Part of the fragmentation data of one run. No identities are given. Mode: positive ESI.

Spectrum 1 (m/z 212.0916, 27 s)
212.090 = 100; 112.039 = 41; 101.060 = 30; 70.065 = 18; 87.044 = 18; 55.055 = 17
126.055 = 17; 194.081 = 17; 84.081 = 16; 195.124 = 15; 194.095 = 6; 166.086 = 5
170.080 = 5; 125.071 = 5; 83.049 = 4; 113.082 = 4; 110.060 = 4; 138.091 = 4
112.076 = 4; 108.044 = 4; 167.081 = 3; 152.071 = 3

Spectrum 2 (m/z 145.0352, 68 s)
122.019 = 100; 97.008 = 10; 84.960 = 8; 121.966 = 5

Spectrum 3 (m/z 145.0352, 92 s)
122.019 = 100; 84.960 = 11; 97.008 = 10; 121.966 = 6; 104.009 = 3

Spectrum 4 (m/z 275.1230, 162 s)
275.123 = 100; 84.081 = 10; 101.060 = 9; 62.982 = 7; 145.043 = 7; 233.809 = 7

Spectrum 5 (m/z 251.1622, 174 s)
251.160 = 100; 150.129 = 9; 151.132 = 8; 193.085 = 7; 79.938 = 6; 59.009 = 6
109.030 = 5; 55.055 = 5

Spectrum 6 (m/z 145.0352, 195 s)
122.019 = 100; 121.966 = 11; 97.008 = 9; 117.070 = 5; 84.960 = 4

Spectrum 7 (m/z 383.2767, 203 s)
383.277 = 100; 226.046 = 4; 346.425 = 4

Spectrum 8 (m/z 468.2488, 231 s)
344.173 = 100; 468.249 = 37; 343.164 = 32; 285.159 = 10; 345.178 = 9; 220.278 = 5
186.176 = 5; 153.192 = 4

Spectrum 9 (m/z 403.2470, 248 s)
403.245 = 100; 367.228 = 12; 385.237 = 7; 343.726 = 7; 114.050 = 6; 55.050 = 5

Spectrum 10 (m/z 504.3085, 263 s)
504.312 = 100; 476.024 = 8; 146.827 = 7; 92.012 = 7; 130.125 = 6

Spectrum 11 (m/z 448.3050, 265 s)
448.309 = 100; 287.179 = 5; 303.126 = 5; 235.194 = 5; 338.410 = 5; 253.199 = 5
294.817 = 5; 300.930 = 4

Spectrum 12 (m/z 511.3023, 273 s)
511.303 = 100; 80.948 = 13; 68.964 = 5; 249.793 = 5; 93.877 = 5; 55.016 = 4

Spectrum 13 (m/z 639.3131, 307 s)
224.066 = 100; 335.134 = 62; 212.066 = 23; 347.135 = 20; 337.149 = 19; 313.152 = 12
315.168 = 8; 336.139 = 4

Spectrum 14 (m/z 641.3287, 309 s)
224.066 = 100; 337.150 = 60; 212.066 = 33; 315.167 = 20; 349.147 = 12; 225.069 = 8
338.152 = 3

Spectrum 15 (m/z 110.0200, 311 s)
87.004 = 100; 67.055 = 12; 96.009 = 9; 77.999 = 9; 72.937 = 7; 90.948 = 4
81.070 = 4

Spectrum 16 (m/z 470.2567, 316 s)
447.242 = 100; 429.235 = 31; 448.244 = 23; 457.083 = 10; 80.948 = 9; 349.789 = 6
175.148 = 6

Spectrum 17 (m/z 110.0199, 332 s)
87.004 = 100; 96.009 = 12; 77.999 = 8; 67.055 = 7; 72.937 = 5; 90.948 = 4

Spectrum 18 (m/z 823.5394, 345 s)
449.258 = 100; 431.247 = 66; 413.236 = 40; 467.268 = 15; 450.263 = 10; 395.227 = 8
432.254 = 5; 414.241 = 4

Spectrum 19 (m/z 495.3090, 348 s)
495.307 = 100; 437.264 = 26; 104.107 = 8; 184.073 = 8; 436.371 = 7; 266.974 = 5
259.192 = 5; 275.826 = 5; 69.884 = 4

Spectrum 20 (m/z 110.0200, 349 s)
87.004 = 100; 96.009 = 10; 77.999 = 9; 67.055 = 6; 72.938 = 4; 90.948 = 4

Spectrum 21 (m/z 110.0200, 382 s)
87.004 = 100; 96.009 = 12; 67.055 = 11; 77.999 = 9; 72.937 = 4; 81.070 = 4
90.948 = 3

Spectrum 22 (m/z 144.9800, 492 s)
121.966 = 100; 62.929 = 20; 103.956 = 12; 144.982 = 4

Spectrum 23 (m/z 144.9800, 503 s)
121.966 = 100; 62.929 = 20; 103.955 = 12; 144.982 = 3

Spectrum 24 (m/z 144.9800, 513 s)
121.966 = 100; 62.929 = 21; 103.955 = 13; 144.982 = 3

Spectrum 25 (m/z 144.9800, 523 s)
121.966 = 100; 62.929 = 19; 103.955 = 12; 144.982 = 4

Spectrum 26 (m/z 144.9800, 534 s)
121.966 = 100; 62.929 = 20; 103.955 = 12; 144.982 = 3

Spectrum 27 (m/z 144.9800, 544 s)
121.966 = 100; 62.929 = 20; 103.955 = 12; 144.982 = 3

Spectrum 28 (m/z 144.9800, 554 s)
121.966 = 100; 62.929 = 22; 103.956 = 11; 144.982 = 3

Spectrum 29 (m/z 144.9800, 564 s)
121.966 = 100; 62.929 = 19; 103.955 = 13; 144.982 = 3

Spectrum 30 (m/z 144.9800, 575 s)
121.966 = 100; 62.929 = 21; 103.956 = 13; 144.982 = 4

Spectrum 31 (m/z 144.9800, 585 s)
121.966 = 100; 62.929 = 19; 103.956 = 11; 144.982 = 4

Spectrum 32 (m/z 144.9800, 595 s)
121.966 = 100; 62.929 = 18; 103.956 = 12; 120.965 = 3

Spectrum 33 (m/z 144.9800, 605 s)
121.966 = 100; 62.929 = 19; 103.956 = 13; 144.982 = 4; 120.965 = 4

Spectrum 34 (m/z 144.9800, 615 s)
121.966 = 100; 62.929 = 20; 103.956 = 12; 144.982 = 3

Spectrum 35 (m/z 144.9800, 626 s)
121.966 = 100; 62.929 = 20; 103.956 = 12; 144.982 = 3

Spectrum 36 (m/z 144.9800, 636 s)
121.966 = 100; 62.929 = 20; 103.955 = 13; 144.982 = 3

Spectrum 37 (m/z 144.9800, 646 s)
121.966 = 100; 62.929 = 19; 103.956 = 13; 144.982 = 4

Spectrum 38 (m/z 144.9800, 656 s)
121.966 = 100; 62.929 = 18; 103.956 = 12; 144.982 = 3

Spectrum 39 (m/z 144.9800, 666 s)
121.966 = 100; 62.929 = 18; 103.955 = 11; 144.982 = 3

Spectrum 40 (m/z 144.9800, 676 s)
121.966 = 100; 62.929 = 20; 103.956 = 13; 144.982 = 3

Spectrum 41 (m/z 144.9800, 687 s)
121.966 = 100; 62.929 = 18; 103.955 = 12; 144.982 = 3

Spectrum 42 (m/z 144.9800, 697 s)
121.966 = 100; 62.929 = 20; 103.955 = 13; 144.982 = 4

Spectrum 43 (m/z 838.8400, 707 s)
226.951 = 100; 158.964 = 67; 90.977 = 47; 362.924 = 20; 430.917 = 5; 226.929 = 4
294.939 = 4

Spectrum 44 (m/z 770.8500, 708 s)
226.951 = 100; 158.964 = 63; 90.977 = 57; 362.926 = 12; 294.939 = 3

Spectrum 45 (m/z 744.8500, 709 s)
200.952 = 100; 64.978 = 54; 336.926 = 28; 404.913 = 3

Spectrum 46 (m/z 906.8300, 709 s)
226.952 = 100; 158.964 = 61; 90.977 = 40; 430.916 = 7; 765.469 = 7; 353.992 = 7
564.731 = 7; 441.204 = 7; 439.208 = 6; 74.937 = 5; 356.704 = 5; 78.970 = 5
54.033 = 5

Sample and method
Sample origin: Rattus norvegicus
MS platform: Q Exactive
Preparation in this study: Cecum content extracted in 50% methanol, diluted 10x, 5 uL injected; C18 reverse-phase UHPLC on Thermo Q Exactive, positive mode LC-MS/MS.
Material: cecum
Method: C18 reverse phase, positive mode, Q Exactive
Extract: 50% MeOH
Setting: site MI
Dataset: CMI - SEED - Cecum Metabolomics
Keywords: rat, cecum, SEED, CMI
